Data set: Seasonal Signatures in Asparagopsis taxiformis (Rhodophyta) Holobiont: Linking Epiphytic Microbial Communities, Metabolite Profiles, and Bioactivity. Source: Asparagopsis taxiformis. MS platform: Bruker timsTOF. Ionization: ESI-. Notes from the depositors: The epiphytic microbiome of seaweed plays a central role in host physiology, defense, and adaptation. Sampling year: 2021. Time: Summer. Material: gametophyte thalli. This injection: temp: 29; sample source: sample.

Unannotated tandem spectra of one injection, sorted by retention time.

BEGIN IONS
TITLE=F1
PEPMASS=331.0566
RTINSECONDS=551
331.057 100
126.905 78
329.285 42
312.281 9
295.243 7
END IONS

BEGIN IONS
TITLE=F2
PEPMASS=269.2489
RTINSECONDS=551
269.248 100
END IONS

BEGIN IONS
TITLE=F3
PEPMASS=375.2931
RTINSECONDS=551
281.251 100
END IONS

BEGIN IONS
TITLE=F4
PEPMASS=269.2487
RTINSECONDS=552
269.249 100
END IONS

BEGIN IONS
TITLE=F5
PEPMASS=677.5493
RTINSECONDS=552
126.904 100
END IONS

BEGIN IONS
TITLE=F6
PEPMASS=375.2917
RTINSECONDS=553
281.251 100
END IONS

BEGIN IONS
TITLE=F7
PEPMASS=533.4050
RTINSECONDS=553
473.385 100
126.905 45
474.386 44
END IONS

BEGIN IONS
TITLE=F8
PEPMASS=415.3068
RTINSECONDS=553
255.231 100
END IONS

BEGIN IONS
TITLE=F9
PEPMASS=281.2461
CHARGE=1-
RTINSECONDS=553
281.248 100
263.238 1
168.923 1
END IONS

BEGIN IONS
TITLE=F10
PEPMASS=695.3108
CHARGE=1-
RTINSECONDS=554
695.310 100
447.130 2
126.905 2
693.399 2
657.407 1
417.239 1
END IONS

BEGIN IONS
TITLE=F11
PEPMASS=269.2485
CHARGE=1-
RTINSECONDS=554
269.247 100
END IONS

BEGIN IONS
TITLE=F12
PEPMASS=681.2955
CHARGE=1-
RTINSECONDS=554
681.294 100
126.906 15
447.135 12
653.294 11
606.180 10
END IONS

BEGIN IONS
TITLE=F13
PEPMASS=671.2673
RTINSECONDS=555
671.266 100
END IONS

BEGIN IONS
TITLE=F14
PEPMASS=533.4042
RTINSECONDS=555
473.384 100
126.905 34
474.387 33
475.387 10
475.373 7
END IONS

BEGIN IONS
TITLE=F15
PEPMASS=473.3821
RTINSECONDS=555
473.382 100
END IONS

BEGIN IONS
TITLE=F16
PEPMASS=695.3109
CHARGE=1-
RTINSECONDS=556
695.311 100
126.905 3
447.126 2
655.423 1
653.292 1
END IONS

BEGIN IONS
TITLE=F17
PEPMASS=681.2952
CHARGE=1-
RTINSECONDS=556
681.293 100
126.906 27
447.144 9
END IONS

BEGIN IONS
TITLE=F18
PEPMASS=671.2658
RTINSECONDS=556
671.268 100
261.141 28
126.906 24
END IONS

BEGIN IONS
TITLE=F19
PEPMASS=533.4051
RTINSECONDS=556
473.385 100
474.388 32
126.905 30
469.238 5
467.228 4
475.391 4
476.385 4
END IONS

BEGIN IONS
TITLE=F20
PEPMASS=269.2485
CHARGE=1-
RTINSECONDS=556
269.249 100
END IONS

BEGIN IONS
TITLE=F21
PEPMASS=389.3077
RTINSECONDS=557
329.288 100
END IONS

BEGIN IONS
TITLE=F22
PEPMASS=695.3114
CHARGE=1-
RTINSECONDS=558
695.310 100
126.905 12
END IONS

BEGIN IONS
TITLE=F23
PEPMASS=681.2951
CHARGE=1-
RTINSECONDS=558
126.904 100
681.295 98
END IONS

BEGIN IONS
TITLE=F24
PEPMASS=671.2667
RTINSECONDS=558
671.264 100
126.906 40
516.590 30
534.349 30
282.281 27
269.248 26
END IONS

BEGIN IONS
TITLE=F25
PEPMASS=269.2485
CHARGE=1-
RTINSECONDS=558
269.248 100
269.228 2
END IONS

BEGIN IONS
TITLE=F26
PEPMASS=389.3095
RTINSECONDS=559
329.289 100
END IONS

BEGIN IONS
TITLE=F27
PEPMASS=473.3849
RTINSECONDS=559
473.386 100
387.270 25
END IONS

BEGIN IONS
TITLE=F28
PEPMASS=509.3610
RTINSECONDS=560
126.905 100
433.266 96
END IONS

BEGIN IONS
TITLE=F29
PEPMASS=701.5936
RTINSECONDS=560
641.572 100
642.576 29
643.582 9
312.293 9
643.564 5
126.905 4
656.428 4
655.416 3
END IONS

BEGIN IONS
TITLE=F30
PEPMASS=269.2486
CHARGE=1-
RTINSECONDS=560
269.249 100
END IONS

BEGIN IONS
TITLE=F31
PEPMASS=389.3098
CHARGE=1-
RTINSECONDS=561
329.284 100
330.289 59
END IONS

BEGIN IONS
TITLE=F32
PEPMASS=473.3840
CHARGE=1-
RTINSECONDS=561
473.385 100
219.087 24
359.298 21
387.278 15
429.339 12
329.288 11
126.906 11
END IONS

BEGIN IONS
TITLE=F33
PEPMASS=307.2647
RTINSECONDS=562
307.263 100
220.089 25
END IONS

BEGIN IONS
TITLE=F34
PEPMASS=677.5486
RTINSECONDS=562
126.904 100
END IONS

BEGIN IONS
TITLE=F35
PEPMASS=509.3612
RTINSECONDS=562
434.266 100
END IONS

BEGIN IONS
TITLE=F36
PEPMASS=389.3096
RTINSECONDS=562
329.286 100
END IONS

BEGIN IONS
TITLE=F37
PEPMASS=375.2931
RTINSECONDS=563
236.090 100
299.046 88
END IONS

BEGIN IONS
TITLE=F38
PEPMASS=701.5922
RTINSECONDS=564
641.572 100
642.576 51
643.573 8
312.291 5
126.905 4
642.544 4
476.278 4
655.427 4
643.602 3
255.229 3
496.284 3
END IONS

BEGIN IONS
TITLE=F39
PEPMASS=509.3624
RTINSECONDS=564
126.905 100
150.054 87
433.267 60
END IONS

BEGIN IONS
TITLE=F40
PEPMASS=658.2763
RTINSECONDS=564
126.904 100
END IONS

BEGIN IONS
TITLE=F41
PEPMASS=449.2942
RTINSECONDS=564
363.186 100
433.260 41
434.268 25
364.185 19
END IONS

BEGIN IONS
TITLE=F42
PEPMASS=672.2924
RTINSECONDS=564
284.260 100
282.279 60
612.325 37
285.264 34
END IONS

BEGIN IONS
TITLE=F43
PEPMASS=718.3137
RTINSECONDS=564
312.289 100
313.298 26
313.293 25
314.295 22
680.619 22
716.591 19
END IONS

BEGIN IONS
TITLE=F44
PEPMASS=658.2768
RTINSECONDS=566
126.907 100
END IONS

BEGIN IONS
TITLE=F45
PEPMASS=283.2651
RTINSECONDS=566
283.264 100
282.253 46
END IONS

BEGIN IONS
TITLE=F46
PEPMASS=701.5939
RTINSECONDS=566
641.572 100
642.576 44
312.290 10
643.577 8
126.905 7
313.295 5
642.535 2
623.311 2
END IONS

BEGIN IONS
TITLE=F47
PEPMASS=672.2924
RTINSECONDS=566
284.258 100
285.263 78
126.905 72
428.232 66
429.241 52
448.250 43
END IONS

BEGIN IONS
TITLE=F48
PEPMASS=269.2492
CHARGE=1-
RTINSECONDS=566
269.249 100
END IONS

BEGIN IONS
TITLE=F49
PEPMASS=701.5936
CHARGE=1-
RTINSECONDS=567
641.571 100
642.573 50
643.576 25
312.291 20
126.903 4
313.186 3
313.295 3
END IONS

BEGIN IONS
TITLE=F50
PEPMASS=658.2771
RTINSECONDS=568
126.907 100
285.265 52
284.263 47
112.985 46
END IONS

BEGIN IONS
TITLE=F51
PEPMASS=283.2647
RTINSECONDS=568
283.265 100
282.251 75
END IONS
